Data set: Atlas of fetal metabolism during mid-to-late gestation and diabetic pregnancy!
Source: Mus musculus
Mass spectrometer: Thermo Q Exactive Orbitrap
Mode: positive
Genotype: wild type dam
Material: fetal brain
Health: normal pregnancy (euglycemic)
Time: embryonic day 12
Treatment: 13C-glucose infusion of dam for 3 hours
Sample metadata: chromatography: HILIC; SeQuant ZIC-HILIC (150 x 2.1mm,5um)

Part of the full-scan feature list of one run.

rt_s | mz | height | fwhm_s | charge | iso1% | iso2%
412 | 245.113 | 4.8e4 | 29 | - | - | -
412 | 120.047 | 4.8e4 | 19 | - | - | -
412 | 233.113 | 4.6e4 | 16 | - | - | -
412 | 212.078 | 4.3e4 | 12 | - | - | -
412 | 120.054 | 4.2e4 | 16 | - | - | -
412 | 146.165 | 4.2e4 | 35 | - | - | -
412 | 120.058 | 3.9e4 | 16 | - | - | -
412 | 218.150 | 3.6e4 | 13 | - | - | -
412 | 298.096 | 3.4e4 | 51 | - | - | -
412 | 333.086 | 3.2e4 | 16 | - | - | -
412 | 373.207 | 2.4e4 | 16 | - | - | -
412 | 346.123 | 2.0e4 | 16 | - | - | -
412 | 758.566 | 1.7e4 | 19 | - | - | -
412 | 213.159 | 1.6e4 | 19 | - | - | -
415 | 120.081 | 1.8e5 | 19 | - | - | -
415 | 108.011 | 1.6e5 | 10 | - | - | -
415 | 401.213 | 6.3e4 | 22 | - | - | -
415 | 139.018 | 5.5e4 | 127 | - | - | -
415 | 212.111 | 4.9e4 | 22 | - | - | -
415 | 332.091 | 3.1e4 | 19 | - | - | -
415 | 309.128 | 3.1e4 | 22 | - | - | -
415 | 383.085 | 2.8e4 | 13 | - | - | -
415 | 432.236 | 2.3e4 | 29 | - | - | -
415 | 346.106 | 1.5e4 | 22 | - | - | -
415 | 143.039 | 1.4e4 | 22 | - | - | -
415 | 244.190 | 1.4e4 | 25 | - | - | -
419 | 495.108 | 1.8e5 | 16 | - | - | -
419 | 773.075 | 1.7e5 | 13 | - | - | -
419 | 247.140 | 1.5e5 | 19 | - | - | -
419 | 120.101 | 1.2e5 | 13 | - | - | -
419 | 212.064 | 1.1e5 | 35 | - | - | -
419 | 212.131 | 1.1e5 | 38 | - | - | -
419 | 219.133 | 9.4e4 | 19 | - | - | -
422 | 280.091 | 1.8e5 | 19 | - | - | -
422 | 343.152 | 1.7e5 | 16 | 1 | 11 | -
422 | 174.087 | 1.7e5 | 19 | - | - | -
422 | 223.081 | 7.4e4 | 16 | - | - | -
422 | 440.060 | 6.8e4 | 13 | - | - | -
422 | 385.153 | 4.8e4 | 13 | - | - | -
425 | 104.107 | 2.0e5 | 15 | - | - | -
425 | 184.073 | 1.9e5 | 22 | - | - | -
425 | 283.109 | 1.7e5 | 15 | - | - | -
425 | 98.984 | 1.2e5 | 15 | - | - | -
425 | 86.096 | 1.1e5 | 21 | - | - | -
425 | 768.118 | 8.6e4 | 12 | - | - | -
425 | 469.197 | 7.4e4 | 13 | - | - | -
425 | 144.982 | 5.7e4 | 22 | - | - | -
425 | 246.021 | 3.9e4 | 16 | - | - | -
425 | 114.055 | 3.4e4 | 13 | - | - | -
428 | 79.022 | 1.8e5 | 160 | - | - | -
428 | 258.161 | 1.8e5 | 21 | - | - | -
428 | 127.019 | 1.7e5 | 25 | - | - | -
428 | 503.059 | 1.4e5 | 15 | - | - | -
428 | 398.032 | 1.1e5 | 41 | - | - | -
428 | 257.079 | 1.1e5 | 18 | - | - | -
428 | 110.007 | 8.4e4 | 12 | - | - | -
428 | 515.211 | 7.9e4 | 12 | - | - | -
428 | 508.138 | 7.3e4 | 12 | - | - | -
431 | 126.008 | 1.9e5 | 38 | - | - | -
431 | 715.126 | 1.7e5 | 18 | - | - | -
431 | 90.032 | 1.6e5 | 31 | - | - | -
431 | 90.078 | 1.5e5 | 25 | - | - | -
431 | 126.015 | 1.4e5 | 15 | - | - | -
431 | 252.034 | 1.2e5 | 12 | - | - | -
431 | 90.046 | 1.2e5 | 25 | - | - | -
434 | 258.075 | 2.0e5 | 28 | - | - | -
434 | 126.041 | 1.6e5 | 22 | - | - | -
434 | 468.107 | 1.6e5 | 15 | - | - | -
434 | 126.032 | 1.2e5 | 18 | - | - | -
437 | 115.050 | 1.1e5 | 22 | - | - | -
437 | 90.045 | 1.1e5 | 25 | - | - | -
437 | 272.090 | 1.0e5 | 19 | - | - | -
440 | 264.142 | 2.0e5 | 19 | - | - | -
440 | 361.164 | 1.9e5 | 10 | - | - | -
440 | 405.208 | 1.2e5 | 22 | - | - | -
440 | 249.155 | 8.3e4 | 19 | - | - | -
444 | 522.119 | 1.2e5 | 19 | - | - | -
444 | 325.153 | 9.5e4 | 16 | - | - | -
444 | 485.070 | 8.6e4 | 16 | - | - | -
444 | 73.790 | 7.4e4 | 19 | - | - | -
447 | 669.131 | 7.3e4 | 19 | - | - | -
450 | 123.055 | 1.8e5 | 31 | - | - | -
450 | 101.071 | 1.6e5 | 25 | - | - | -
450 | 112.023 | 1.2e5 | 19 | - | - | -
453 | 84.045 | 1.9e5 | 28 | - | - | -
453 | 157.074 | 1.2e5 | 18 | - | - | -
456 | 169.058 | 2.2e5 | 16 | - | - | -
456 | 152.073 | 1.6e5 | 9 | - | - | -
456 | 106.077 | 1.6e5 | 9 | - | - | -
456 | 155.042 | 1.5e5 | 12 | - | - | -
456 | 219.097 | 1.4e5 | 16 | - | - | -
456 | 220.081 | 9.9e4 | 16 | - | - | -
456 | 321.114 | 5.4e4 | 16 | - | - | -
456 | 212.062 | 5.1e4 | 16 | - | - | -
459 | 309.087 | 1.9e5 | 18 | - | - | -
459 | 331.069 | 1.8e5 | 12 | - | - | -
459 | 273.074 | 1.1e5 | 12 | - | - | -
459 | 194.117 | 8.1e4 | 21 | - | - | -
459 | 234.076 | 6.3e4 | 12 | - | - | -
462 | 330.142 | 1.1e5 | 12 | - | - | -
